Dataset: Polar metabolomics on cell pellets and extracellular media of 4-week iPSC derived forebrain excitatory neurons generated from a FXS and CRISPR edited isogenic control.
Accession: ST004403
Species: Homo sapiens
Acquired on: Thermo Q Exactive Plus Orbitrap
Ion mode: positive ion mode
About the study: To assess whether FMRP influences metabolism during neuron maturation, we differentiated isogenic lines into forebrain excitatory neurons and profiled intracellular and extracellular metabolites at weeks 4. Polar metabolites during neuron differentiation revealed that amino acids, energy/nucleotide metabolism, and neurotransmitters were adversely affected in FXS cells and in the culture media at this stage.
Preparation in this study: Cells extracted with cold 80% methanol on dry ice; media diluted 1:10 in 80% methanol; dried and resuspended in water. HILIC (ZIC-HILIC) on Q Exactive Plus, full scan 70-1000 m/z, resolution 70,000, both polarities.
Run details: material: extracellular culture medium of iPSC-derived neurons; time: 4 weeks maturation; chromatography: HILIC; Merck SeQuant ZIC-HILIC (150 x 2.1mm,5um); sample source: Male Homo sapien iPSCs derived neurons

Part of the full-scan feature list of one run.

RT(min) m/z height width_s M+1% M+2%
14.49 178.086 3.9e4 19 - -
14.51 180.138 4.6e4 67 - -
14.54 75.100 5.8e5 385 - -
14.54 191.180 5.8e4 29 - -
14.54 150.103 4.4e4 42 - -
14.54 198.149 4.4e4 47 - -
14.54 174.149 4.3e4 13 - -
14.54 119.040 4.2e4 15 - -
14.54 83.050 4.2e4 29 - -
14.56 87.045 5.2e4 55 - -
14.56 164.093 4.7e4 38 - -
14.56 147.076 4.1e4 6 - -
14.56 198.128 3.5e4 10 - -
14.56 202.144 3.3e4 9 - -
14.58 212.085 4.8e4 81 - -
14.58 133.086 4.2e4 9 - -
14.58 173.092 4.2e4 19 - -
14.58 142.098 4.1e4 49 - -
14.58 219.983 3.6e4 10 - -
14.58 212.128 3.6e4 25 - -
14.61 165.068 1.4e5 225 - -
14.61 157.989 5.1e4 129 - -
14.61 176.092 4.8e4 9 - -
14.61 194.154 4.5e4 35 - -
14.61 183.113 4.2e4 65 - -
14.61 285.200 4.0e4 13 - -
14.61 429.279 4.0e4 25 - -
14.61 165.077 3.5e4 25 - -
14.63 175.098 4.7e4 26 - -
14.63 135.117 4.5e4 29 - -
14.63 200.237 3.0e4 17 - -
14.66 186.124 4.6e4 22 - -
14.66 358.233 4.4e4 55 - -
14.66 120.102 3.6e4 26 - -
14.66 159.169 3.5e4 23 - -
14.68 78.956 7.7e4 197 - -
14.68 182.118 6.1e4 60 - -
14.68 284.206 4.4e4 48 - -
14.68 111.044 4.4e4 31 - -
14.68 75.064 4.4e4 28 - -
14.68 188.092 4.3e4 17 - -
14.68 182.081 3.8e4 17 - -
14.68 232.170 3.8e4 32 - -
14.71 195.138 5.5e4 102 - -
14.71 141.091 4.5e4 19 - -
14.71 230.175 4.4e4 31 - -
14.71 126.075 4.4e4 25 - -
14.71 170.093 4.3e4 49 - -
14.71 222.149 3.4e4 20 - -
14.73 232.181 3.7e4 7 - -
14.73 127.062 3.3e4 10 - -
14.73 195.113 3.1e4 12 - -
14.75 137.065 4.6e4 42 - -
14.75 297.242 4.3e4 10 - -
14.75 220.920 2.8e4 10 - -
14.78 75.100 5.9e5 39 - -
14.78 185.129 5.3e4 45 - -
14.78 198.128 3.4e4 13 - -
14.80 123.117 4.1e4 22 - -
14.80 161.092 4.0e4 20 - -
14.80 244.902 3.8e4 16 - -
14.80 147.077 3.7e4 12 - -
14.80 110.097 3.5e4 12 - -
14.83 223.955 1.2e5 157 - -
14.83 340.268 4.8e4 15 - -
14.83 266.080 3.8e4 44 - -
14.85 113.060 6.2e4 157 - -
14.85 168.066 5.0e4 68 - -
14.85 242.907 4.1e4 19 - -
14.85 226.180 3.7e4 15 - -
14.88 117.091 4.9e4 58 - -
14.88 103.131 4.9e4 13 - -
14.88 140.021 4.1e4 25 - -
14.88 220.170 4.0e4 33 - -
14.90 209.138 4.4e4 22 - -
14.90 134.073 3.7e4 32 - -
14.92 159.100 5.0e4 13 - -
14.92 429.279 4.4e4 19 - -
14.92 173.117 4.1e4 6 - -
14.92 213.094 3.3e4 19 - -
14.92 211.169 3.2e4 26 - -
14.95 74.095 1.1e5 20 - -
14.95 313.176 6.1e4 145 - -
14.95 88.073 5.6e4 46 - -
14.95 200.165 4.4e4 102 - -
14.95 124.004 4.2e4 32 - -
14.95 311.269 3.8e4 28 - -
14.95 122.970 3.2e4 15 - -
14.97 219.989 6.5e4 171 - -
14.97 74.101 4.8e4 16 - -
14.97 196.126 3.7e4 16 - -
14.97 475.956 3.0e4 10 - -
15.00 173.092 4.2e4 19 - -
15.00 96.064 4.0e4 26 - -
15.00 212.106 3.9e4 54 - -
15.00 200.201 3.6e4 13 - -
15.02 160.901 5.2e4 105 - -
15.02 208.133 3.6e4 15 - -
15.02 195.113 3.5e4 19 - -
15.05 181.031 9.1e4 142 - -
15.05 161.999 5.9e4 187 - -
15.05 160.116 5.2e4 93 - -
15.05 132.150 4.7e4 61 - -
15.05 245.101 4.6e4 13 - -
15.05 142.098 3.9e4 10 - -
15.05 188.092 3.7e4 13 - -
15.05 212.128 3.5e4 26 - -
15.07 195.974 7.4e4 160 - -
15.07 84.064 4.7e4 49 - -
15.07 274.057 3.8e4 7 - -
15.07 119.061 3.6e4 10 - -
15.07 241.216 3.3e4 10 - -
15.09 212.033 5.2e4 79 - -
15.09 159.169 3.4e4 7 - -
15.09 127.062 3.3e4 10 - -
15.12 186.961 8.3e4 205 - -
15.12 170.081 4.9e4 22 - -
15.12 234.149 4.8e4 39 - -
15.12 174.149 4.6e4 61 - -
15.12 158.093 4.2e4 15 - -
15.12 111.081 3.3e4 12 - -
15.14 203.184 4.1e4 39 - -
15.17 144.982 6.1e5 400 7 -
15.17 260.912 4.6e4 23 - -
15.17 199.015 4.2e4 7 - -
15.17 172.146 3.9e4 17 - -
15.19 173.165 5.8e4 170 - -
15.19 213.094 3.7e4 13 - -
15.22 213.148 4.1e4 29 - -
15.22 475.956 3.8e4 13 - -
15.22 252.159 3.7e4 9 - -
15.24 280.984 8.0e4 105 - -
15.24 135.117 4.1e4 12 - -
15.24 170.092 3.9e4 10 - -
15.24 103.132 3.4e4 7 - -
15.26 375.937 8.7e4 83 - -
15.26 211.097 4.5e4 57 - -
15.26 83.050 4.2e4 31 - -
15.26 183.102 4.2e4 29 - -
15.26 365.207 3.9e4 13 - -
15.26 150.078 3.7e4 14 - -
15.29 221.017 7.0e4 64 - -
15.29 133.086 4.9e4 20 - -
15.29 199.170 4.0e4 23 - -
15.29 105.070 4.0e4 20 - -
15.29 197.092 3.6e4 44 - -
15.31 183.149 4.0e4 12 - -
15.31 184.920 4.0e4 12 - -
15.31 179.118 3.5e4 13 - -
15.34 74.095 9.9e4 35 - -
15.34 168.069 6.9e4 48 - -
15.34 145.934 5.6e4 153 - -
15.34 178.086 4.8e4 26 - -
15.34 137.107 4.7e4 90 - -
15.34 200.165 4.2e4 39 - -
15.34 123.117 4.1e4 13 - -
15.36 452.881 7.4e4 92 - -
15.36 145.170 5.3e4 60 - -
15.36 87.045 5.2e4 54 - -
15.36 161.092 4.8e4 20 - -
15.36 209.139 4.4e4 9 - -
15.36 124.004 4.3e4 16 - -
15.36 126.074 4.2e4 17 - -
15.36 114.105 4.1e4 17 - -
15.36 326.280 4.0e4 44 - -
15.36 388.181 4.0e4 30 - -
15.36 149.096 3.9e4 20 - -
15.36 146.926 3.3e4 13 - -
15.36 218.955 3.0e4 13 - -
15.38 215.158 4.6e4 73 - -
15.38 111.075 4.2e4 26 - -
15.38 191.180 3.8e4 13 - -
15.38 147.169 3.0e4 10 - -
15.41 272.186 5.8e4 97 - -
15.41 141.091 4.3e4 30 - -
15.41 185.184 3.7e4 29 - -
15.41 197.154 3.6e4 9 - -
15.41 180.138 3.4e4 23 - -
15.43 137.984 1.4e5 169 - -
15.43 202.918 7.7e4 179 - -
15.43 184.108 4.0e4 16 - -
15.46 297.960 9.7e4 147 - -
15.46 194.154 5.6e4 42 - -
15.46 273.960 5.2e4 45 - -
15.46 274.057 4.2e4 20 - -
15.46 212.033 4.0e4 16 - -
15.46 112.059 3.6e4 10 - -
15.48 197.017 9.0e4 145 - -
15.48 183.113 4.9e4 20 - -
15.48 212.085 4.8e4 73 - -
15.48 136.112 4.5e4 23 - -
15.48 256.984 4.3e4 55 - -
15.48 212.128 3.8e4 19 - -
15.48 112.062 3.7e4 26 - -
15.48 123.007 3.0e4 10 - -
15.51 226.180 5.0e4 10 - -
15.51 216.123 4.3e4 46 - -
15.51 85.040 4.0e4 23 - -
15.51 83.050 4.0e4 20 - -
15.53 351.937 7.1e4 84 - -
